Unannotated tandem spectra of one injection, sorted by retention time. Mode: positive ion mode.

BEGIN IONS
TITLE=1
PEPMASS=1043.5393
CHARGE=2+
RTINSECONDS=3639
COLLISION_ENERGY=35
1744.124 3
1777.533 6
1833.312 2
1867.868 2
1917.845 4
1926.998 4
1928.999 2
1943.797 6
1951.160 36
1956.241 3
1960.935 8
1967.335 2
1968.276 30
1972.597 6
1974.802 3
1975.422 9
1976.627 16
1977.828 8
1981.298 7
1985.824 3
1988.022 2
1989.900 13
1993.417 100
1995.876 2
1997.316 6
1998.007 2
1999.892 6
END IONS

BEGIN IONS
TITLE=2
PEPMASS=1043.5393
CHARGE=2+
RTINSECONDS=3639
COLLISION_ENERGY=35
735.398 17
736.345 8
806.396 33
807.451 25
887.530 6
961.426 41
1016.308 8
1052.488 10
1181.573 6
1199.422 12
1280.581 84
1281.686 100
1351.622 30
1352.655 51
1524.770 5
1525.894 11
1595.627 9
1596.736 21
1822.827 9
1874.572 9
1896.622 70
1924.703 21
1926.035 12
1929.902 5
1930.885 5
1936.156 22
1944.946 51
1949.801 13
1965.231 6
1968.441 5
1970.243 8
1971.961 15
1975.775 13
1978.319 21
1993.593 14
1998.766 13
END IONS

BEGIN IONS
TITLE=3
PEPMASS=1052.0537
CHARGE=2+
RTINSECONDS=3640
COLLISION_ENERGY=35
491.141 13
570.383 17
638.617 6
643.365 3
717.313 5
735.461 100
788.482 11
806.504 42
859.952 3
869.533 4
887.387 51
1018.007 3
1034.403 5
1134.851 3
1366.669 3
1861.226 3
1890.262 3
1912.902 7
1915.706 6
1923.699 6
1952.284 4
1953.270 3
1954.379 4
1956.260 7
1962.084 13
1973.433 3
1974.790 5
1976.221 4
1979.790 5
1982.423 7
1985.483 9
1988.193 20
1989.359 15
1990.213 6
1991.845 13
1998.009 8
END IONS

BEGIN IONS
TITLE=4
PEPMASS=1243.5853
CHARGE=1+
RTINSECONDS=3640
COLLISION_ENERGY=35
583.201 6
629.509 16
713.896 10
891.140 10
991.369 12
1051.517 10
1060.064 12
1070.427 6
1079.548 12
1096.772 19
1146.187 100
1182.764 18
1199.985 31
1221.604 24
END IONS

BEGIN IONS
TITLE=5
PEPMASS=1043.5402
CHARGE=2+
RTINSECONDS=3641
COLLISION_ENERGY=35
491.327 9
735.436 27
736.574 9
806.399 55
807.493 36
887.563 7
906.231 8
961.383 54
1016.484 10
1052.511 6
1053.447 9
1181.632 13
1182.792 8
1199.748 10
1200.527 12
1280.686 85
1281.629 100
1351.487 27
1352.497 48
1524.824 10
1525.720 17
1595.626 11
1596.786 25
1832.486 20
1870.915 27
1896.157 47
1899.654 22
1923.086 10
1945.315 8
1966.188 35
1983.057 9
1987.366 10
1990.921 7
1992.796 7
1995.631 24
1997.124 12
END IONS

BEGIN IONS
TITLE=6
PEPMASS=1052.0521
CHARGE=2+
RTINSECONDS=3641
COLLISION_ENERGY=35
491.344 20
552.371 4
562.412 8
570.275 11
735.363 100
788.396 6
806.417 20
859.644 6
869.482 4
887.437 41
905.635 6
975.745 4
1034.577 7
1066.000 6
1210.782 10
1450.857 4
1842.797 10
1896.717 6
1919.956 12
1922.032 56
1929.404 9
1937.268 6
1938.740 11
1939.524 4
1949.115 6
1959.721 7
1964.081 4
1970.127 22
1975.904 23
1977.363 3
1979.309 6
1984.525 54
1985.325 5
1990.399 21
1991.285 14
1994.674 15
END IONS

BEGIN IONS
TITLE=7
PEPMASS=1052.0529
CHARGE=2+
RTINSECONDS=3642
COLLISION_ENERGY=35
548.343 4
758.164 4
887.714 5
1105.872 5
1110.599 21
1111.302 6
1194.158 16
1236.214 7
1339.335 7
1777.031 4
1844.258 72
1852.767 5
1855.767 8
1868.479 12
1877.885 11
1885.553 5
1896.868 19
1899.145 12
1907.608 35
1914.824 6
1920.674 11
1924.157 100
1948.235 28
1960.245 19
1963.651 23
1966.256 9
1967.128 7
1968.151 58
1969.807 41
1974.896 18
1978.217 5
1990.302 28
1991.595 13
1996.858 4
1997.589 8
1998.884 24
END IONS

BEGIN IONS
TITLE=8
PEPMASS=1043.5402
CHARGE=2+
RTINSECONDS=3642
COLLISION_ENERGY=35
672.416 4
736.474 5
790.780 4
806.533 10
807.424 4
961.625 8
974.894 3
986.233 3
1053.387 5
1280.761 9
1281.687 12
1282.623 25
1352.513 9
1353.615 7
1597.271 8
1597.958 5
1797.252 24
1843.341 4
1881.825 19
1901.586 6
1909.371 6
1928.989 4
1934.008 100
1940.687 4
1944.967 10
1947.051 6
1948.587 12
1959.957 9
1972.705 10
1973.365 7
1983.839 6
1986.402 16
1988.769 10
1992.360 11
1993.466 11
1994.947 9
END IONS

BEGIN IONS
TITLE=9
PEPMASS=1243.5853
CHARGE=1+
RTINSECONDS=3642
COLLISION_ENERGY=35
727.477 24
730.425 17
743.881 23
802.404 14
827.565 43
844.385 13
894.420 100
915.624 68
921.790 42
936.727 78
1097.901 22
1127.125 26
1168.808 26
1216.697 9
END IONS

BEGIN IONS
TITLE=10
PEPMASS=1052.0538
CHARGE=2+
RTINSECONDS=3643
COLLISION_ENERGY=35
326.221 5
471.291 6
491.435 20
570.296 11
735.354 95
788.494 13
806.447 34
859.729 8
887.554 55
904.747 5
1009.799 5
1034.640 7
1035.713 5
1717.410 8
1811.599 4
1890.170 4
1896.839 46
1923.121 6
1924.317 22
1925.161 6
1927.927 95
1929.052 4
1931.626 30
1940.697 9
1948.939 9
1951.500 4
1953.476 15
1957.505 6
1968.566 40
1970.306 41
1984.430 15
1987.014 100
1990.407 4
1991.456 12
1995.146 22
1999.853 42
END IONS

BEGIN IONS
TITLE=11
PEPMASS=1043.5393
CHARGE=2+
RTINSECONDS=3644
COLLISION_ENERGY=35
735.344 11
806.584 11
807.491 8
808.561 7
835.134 6
912.421 6
961.900 22
988.599 10
1023.242 6
1200.448 11
1230.841 7
1280.858 23
1281.743 29
1282.722 24
1352.491 18
1353.745 21
1525.993 8
1597.733 11
1650.222 9
1862.619 8
1881.052 15
1911.714 7
1923.659 7
1935.748 5
1961.232 8
1962.902 6
1964.831 13
1969.460 74
1971.029 100
1980.177 74
1985.244 26
1989.848 30
1991.122 17
1992.604 6
1996.588 17
1999.995 25
END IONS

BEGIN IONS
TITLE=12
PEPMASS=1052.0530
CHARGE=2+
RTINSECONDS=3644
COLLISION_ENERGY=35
638.597 4
1799.119 7
1839.199 17
1885.567 6
1910.198 4
1920.072 3
1928.636 3
1930.012 2
1930.990 15
1933.744 5
1947.622 16
1951.612 3
1955.396 63
1959.864 16
1964.776 34
1970.844 11
1971.867 6
1972.695 11
1973.458 3
1977.616 100
1979.597 16
1983.041 12
1989.847 61
1991.763 10
1993.163 8
1996.405 35
1999.830 12
END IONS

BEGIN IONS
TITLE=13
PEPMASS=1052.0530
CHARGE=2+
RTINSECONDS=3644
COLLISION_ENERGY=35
326.124 4
471.232 3
491.332 16
570.352 9
735.473 100
788.430 7
806.316 25
856.848 2
859.097 2
869.535 3
887.380 51
965.487 2
1034.562 7
1035.469 2
1861.328 28
1863.850 4
1904.953 13
1931.278 12
1938.166 22
1941.471 12
1944.073 69
1945.372 4
1957.130 2
1960.111 2
1963.901 32
1985.062 8
1988.530 5
1992.325 23
1993.686 89
1995.026 2
1997.290 8
1998.430 4
1999.116 22
END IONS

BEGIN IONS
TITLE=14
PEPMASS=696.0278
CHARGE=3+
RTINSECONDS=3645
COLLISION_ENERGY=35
382.320 2
491.299 2
517.835 3
542.411 3
562.267 3
570.300 5
591.346 4
626.986 3
640.811 32
641.454 13
642.308 2
676.445 45
735.460 22
788.359 3
806.390 11
887.456 11
905.494 5
911.435 11
912.040 3
961.048 100
962.021 3
963.516 4
1034.498 18
1035.490 2
1181.632 4
1280.630 9
1351.927 3
1595.869 3
1896.169 3
1939.009 9
1951.606 7
1972.217 2
1982.363 12
1985.475 2
1987.490 3
1996.808 3
END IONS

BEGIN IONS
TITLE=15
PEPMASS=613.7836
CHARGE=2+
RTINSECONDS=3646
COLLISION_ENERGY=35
294.099 4
321.995 10
393.014 4
421.138 61
471.385 3
491.483 11
492.128 51
531.229 16
570.403 9
641.366 11
717.439 2
735.411 70
736.395 7
788.533 4
806.413 100
905.475 9
962.284 8
1061.290 89
END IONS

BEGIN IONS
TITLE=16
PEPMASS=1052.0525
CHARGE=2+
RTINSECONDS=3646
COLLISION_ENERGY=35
735.421 3
778.334 2
887.432 5
994.212 3
1178.090 2
1844.287 7
1880.892 20
1884.196 8
1885.710 4
1887.057 2
1890.476 4
1892.541 7
1896.127 11
1897.025 12
1909.445 4
1915.570 12
1921.683 3
1923.870 13
1930.182 9
1932.896 9
1943.324 100
1944.201 6
1947.771 9
1953.079 7
1960.608 8
1962.967 5
1964.421 4
1965.211 6
1973.283 5
1974.582 2
1976.873 32
1979.227 5
1982.829 3
1989.932 8
1991.573 18
1998.130 72
END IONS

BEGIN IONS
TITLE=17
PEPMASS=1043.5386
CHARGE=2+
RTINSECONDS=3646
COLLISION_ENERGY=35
735.415 15
736.559 15
806.572 12
807.596 18
890.644 7
961.764 34
974.246 8
988.615 12
1053.458 19
1280.325 10
1281.352 39
1282.106 28
1282.755 40
1351.612 12
1352.710 24
1353.731 36
1597.590 7
1769.581 8
1774.262 10
1822.934 8
1913.339 56
1924.039 60
1927.854 41
1929.571 65
1930.841 11
1938.314 30
1954.944 8
1966.891 9
1972.307 12
1974.952 11
1976.927 21
1979.370 12
1983.441 8
1992.233 28
1994.117 33
1995.996 100
END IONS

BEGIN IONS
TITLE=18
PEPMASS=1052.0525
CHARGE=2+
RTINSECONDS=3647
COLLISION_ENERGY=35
471.328 3
491.302 13
542.263 3
562.389 3
570.414 8
735.377 100
770.659 4
788.532 7
806.376 17
816.467 3
859.309 3
887.461 46
1034.298 7
1365.697 3
1853.412 10
1887.438 3
1913.917 3
1932.235 6
1937.034 8
1938.197 5
1945.319 4
1946.298 7
1949.684 6
1950.901 2
1956.211 5
1963.660 4
1970.220 10
1973.808 5
1976.846 38
1977.560 7
1982.084 28
1987.204 22
1988.041 5
1990.576 14
1993.244 6
1994.579 5
END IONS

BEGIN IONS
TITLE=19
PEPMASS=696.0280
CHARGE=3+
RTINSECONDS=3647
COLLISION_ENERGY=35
491.311 3
548.519 2
570.324 6
591.255 5
640.443 3
641.094 40
642.435 3
676.285 38
677.001 7
735.351 17
736.353 4
788.468 3
798.520 2
806.427 8
887.573 8
905.188 4
911.412 8
912.125 4
961.061 100
962.199 3
1034.589 8
1052.458 2
1181.382 3
1280.723 9
1351.515 7
1595.663 3
1811.163 2
1912.958 4
1926.944 2
1946.876 4
1954.325 6
1979.588 7
END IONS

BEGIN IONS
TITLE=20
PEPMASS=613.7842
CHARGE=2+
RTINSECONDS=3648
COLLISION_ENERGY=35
294.282 4
321.928 15
392.931 5
421.047 51
491.591 6
492.246 44
531.300 19
533.627 2
557.535 2
570.370 7
641.449 6
717.611 5
735.416 54
736.349 3
788.430 5
806.422 100
905.392 5
962.268 6
1061.311 97
END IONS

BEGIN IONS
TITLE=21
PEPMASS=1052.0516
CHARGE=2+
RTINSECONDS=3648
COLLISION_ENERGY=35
326.198 3
471.392 3
491.355 15
542.381 4
562.420 2
570.453 10
638.263 2
643.150 2
735.361 100
736.044 2
788.505 8
806.427 27
859.333 2
887.442 34
1034.604 4
1417.787 3
1898.114 5
1903.218 4
1918.254 3
1929.192 4
1944.655 3
1951.394 3
1952.588 2
1958.361 4
1965.948 3
1968.655 2
1973.550 3
1976.629 3
1981.505 4
1988.794 23
1991.684 3
1995.459 14
1996.556 2
END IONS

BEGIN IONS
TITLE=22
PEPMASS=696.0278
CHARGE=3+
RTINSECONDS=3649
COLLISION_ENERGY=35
570.380 6
591.333 7
613.322 4
641.014 46
676.279 40
676.984 13
735.380 29
736.570 4
806.493 10
887.596 13
911.334 8
960.915 76
961.564 34
962.380 5
963.563 8
1034.222 4
1280.626 11
1351.604 9
1869.942 6
1944.309 43
1947.911 19
1949.753 5
1950.809 6
1951.586 4
1953.384 19
1960.543 15
1969.619 10
1972.051 8
1976.534 8
1982.650 28
1983.343 7
1986.719 6
1988.777 25
1990.172 5
1992.356 4
1995.628 100
END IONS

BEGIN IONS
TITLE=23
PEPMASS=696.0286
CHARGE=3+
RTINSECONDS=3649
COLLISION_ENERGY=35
382.088 3
529.674 4
570.402 4
591.180 4
640.921 49
641.744 3
676.371 41
717.592 4
735.413 19
790.164 3
798.526 4
806.353 13
837.875 6
887.474 7
911.456 13
960.939 100
962.441 4
1034.526 10
1181.622 6
1280.619 12
1351.609 8
1834.300 4
1891.094 17
1899.000 16
1915.271 9
1930.760 3
1933.365 4
1944.472 4
1953.639 10
1956.387 4
1960.212 4
1965.409 7
1978.299 34
1984.337 4
1987.428 31
1997.291 39
END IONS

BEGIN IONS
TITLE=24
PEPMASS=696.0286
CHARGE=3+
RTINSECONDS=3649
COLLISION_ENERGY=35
570.336 6
591.295 11
641.097 100
642.087 5
676.349 67
677.040 21
717.424 6
735.418 29
736.518 9
740.622 6
788.385 5
798.444 6
806.444 20
887.452 19
911.615 21
960.860 98
961.549 83
1034.582 22
1035.646 11
1181.558 7
1280.587 8
1281.613 6
1351.622 9
1352.733 6
1595.909 6
1873.418 5
1905.295 7
1932.575 6
1967.484 5
1972.166 12
1974.736 6
1975.506 14
1976.923 8
1980.769 20
1985.547 8
1997.676 16
END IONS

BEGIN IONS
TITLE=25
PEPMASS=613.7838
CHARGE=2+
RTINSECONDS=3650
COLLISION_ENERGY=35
294.153 4
321.969 12
392.995 4
421.162 52
491.411 7
492.232 43
531.333 20
570.277 6
641.488 12
717.488 4
735.362 60
736.276 5
740.460 3
788.423 6
806.436 100
905.496 7
962.229 7
1061.260 87
END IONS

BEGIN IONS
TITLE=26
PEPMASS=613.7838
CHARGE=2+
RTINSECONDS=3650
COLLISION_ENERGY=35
294.168 4
321.964 11
392.962 5
421.088 61
422.141 2
471.320 3
492.106 60
493.008 3
531.256 25
570.391 8
641.497 9
717.384 3
735.394 64
736.381 9
740.353 2
788.465 4
806.417 100
807.523 11
905.432 6
962.141 10
1060.689 7
1061.310 82
1062.399 12
END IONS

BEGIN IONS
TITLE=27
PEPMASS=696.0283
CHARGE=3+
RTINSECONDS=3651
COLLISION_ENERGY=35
542.297 5
570.448 5
613.262 5
626.802 7
640.887 53
641.559 11
676.397 49
717.500 3
735.456 19
740.609 3
806.564 13
887.388 8
905.426 5
911.428 9
960.917 100
1034.517 9
1181.496 8
1280.677 15
1351.634 7
1595.710 5
1892.813 5
1922.204 8
1935.376 4
1941.728 66
1949.571 13
1958.311 5
1969.245 65
1973.088 84
1979.114 13
1985.491 8
1989.164 3
1990.855 5
1991.872 3
1993.204 26
1995.306 43
1999.579 8
END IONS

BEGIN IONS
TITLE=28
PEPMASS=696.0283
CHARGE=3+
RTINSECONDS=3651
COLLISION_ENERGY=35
517.726 3
570.448 3
591.379 7
641.069 56
642.119 3
676.303 41
676.971 18
735.404 19
736.399 5
788.584 4
806.376 13
807.360 3
887.444 7
888.520 3
905.416 3
911.377 8
912.091 5
961.194 100
962.164 3
963.399 3
1034.425 12
1035.477 6
1181.498 6
1280.629 9
1281.613 5
1351.830 4
1359.778 3
1851.388 9
1869.781 3
1943.105 6
1951.302 6
1966.730 5
1972.025 4
1980.977 6
1983.361 3
1987.045 4
END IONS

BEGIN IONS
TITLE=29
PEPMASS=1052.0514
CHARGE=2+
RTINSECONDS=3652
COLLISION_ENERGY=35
491.180 15
492.217 16
563.139 7
735.413 44
736.439 100
789.460 7
806.520 8
807.588 22
870.548 9
887.890 30
888.640 43
1035.460 8
1160.963 5
1197.940 7
1811.370 10
1818.965 14
1881.704 5
1884.731 8
1901.913 7
1904.718 26
1907.103 8
1908.841 21
1932.881 9
1933.569 8
1944.547 5
1950.083 79
1963.236 5
1968.503 49
1969.786 5
1974.655 38
1976.791 23
1978.469 12
1988.840 11
1991.739 6
1995.816 70
1999.373 34
END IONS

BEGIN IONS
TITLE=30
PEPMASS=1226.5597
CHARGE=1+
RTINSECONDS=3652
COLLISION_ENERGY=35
414.057 11
541.014 19
655.493 11
672.327 8
733.269 82
755.497 58
783.625 13
834.241 24
914.462 45
1032.421 30
1043.729 26
1044.566 20
1052.564 27
1061.774 27
1073.639 47
1112.962 27
1125.919 95
1150.168 39
1176.110 37
1197.777 36
1204.693 15
1206.376 100
1208.694 29
END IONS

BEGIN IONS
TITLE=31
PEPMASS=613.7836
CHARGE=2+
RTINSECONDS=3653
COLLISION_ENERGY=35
294.100 5
322.047 11
421.055 61
421.998 9
471.305 2
492.069 73
492.986 6
531.125 18
531.765 11
570.391 6
641.428 11
642.519 2
717.508 3
735.437 68
736.495 17
741.348 3
788.522 4
806.403 100
807.570 16
882.440 2
905.392 11
914.504 3
962.060 3
1061.288 87
1062.293 24
END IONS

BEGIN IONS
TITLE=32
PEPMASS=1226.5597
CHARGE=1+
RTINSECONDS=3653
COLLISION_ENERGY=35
384.005 5
400.443 18
471.297 5
617.486 14
735.468 15
783.449 24
914.634 10
930.562 9
973.787 81
1018.232 21
1053.092 14
1059.286 10
1061.477 65
1062.851 5
1080.926 6
1097.114 19
1114.640 5
1130.884 13
1156.733 100
1187.905 71
1208.121 38
1209.666 22
END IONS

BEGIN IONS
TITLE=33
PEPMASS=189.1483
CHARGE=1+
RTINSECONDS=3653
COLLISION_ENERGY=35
126.054 4
148.863 5
162.156 5
171.086 100
END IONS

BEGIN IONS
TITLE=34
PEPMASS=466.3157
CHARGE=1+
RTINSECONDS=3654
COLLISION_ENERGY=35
355.324 7
373.323 5
412.366 24
430.281 89
448.152 100
456.784 2
END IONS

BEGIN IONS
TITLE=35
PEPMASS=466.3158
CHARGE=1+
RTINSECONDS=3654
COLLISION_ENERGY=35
355.264 6
373.344 3
412.284 13
430.257 86
448.264 100
END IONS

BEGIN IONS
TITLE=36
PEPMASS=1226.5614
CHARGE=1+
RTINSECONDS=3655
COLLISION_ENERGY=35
470.295 32
776.385 14
866.809 44
867.767 42
930.602 50
934.527 32
957.360 100
1011.866 19
1040.369 33
1052.798 47
1061.735 34
1072.961 12
1079.711 16
END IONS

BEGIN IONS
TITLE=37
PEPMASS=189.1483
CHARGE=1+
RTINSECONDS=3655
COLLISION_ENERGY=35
142.982 2
147.036 2
161.016 12
170.968 100
172.017 7
173.181 5
END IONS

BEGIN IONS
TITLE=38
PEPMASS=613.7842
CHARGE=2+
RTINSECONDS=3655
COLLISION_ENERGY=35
294.034 7
322.062 11
393.167 3
421.116 54
422.179 6
491.517 11
492.195 57
493.149 10
531.220 19
532.047 4
570.366 9
641.305 10
642.487 2
717.353 3
735.395 66
736.379 10
748.872 2
788.451 3
806.464 100
807.542 18
882.380 3
905.444 9
962.345 9
1043.408 2
1061.253 99
1062.325 23
END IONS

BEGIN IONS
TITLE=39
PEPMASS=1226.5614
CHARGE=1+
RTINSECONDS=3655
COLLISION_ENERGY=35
658.302 22
735.450 85
949.229 35
1061.450 55
1096.231 9
1187.621 100
1208.571 47
END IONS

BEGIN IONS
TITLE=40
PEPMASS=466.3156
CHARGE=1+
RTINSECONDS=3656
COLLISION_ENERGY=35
355.374 4
373.294 4
412.332 18
430.269 85
448.186 100
END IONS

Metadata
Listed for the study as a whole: food metagenome, blank sample
Mass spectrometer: LTQ-FT (Thermo Fisher Scientific)
Sample: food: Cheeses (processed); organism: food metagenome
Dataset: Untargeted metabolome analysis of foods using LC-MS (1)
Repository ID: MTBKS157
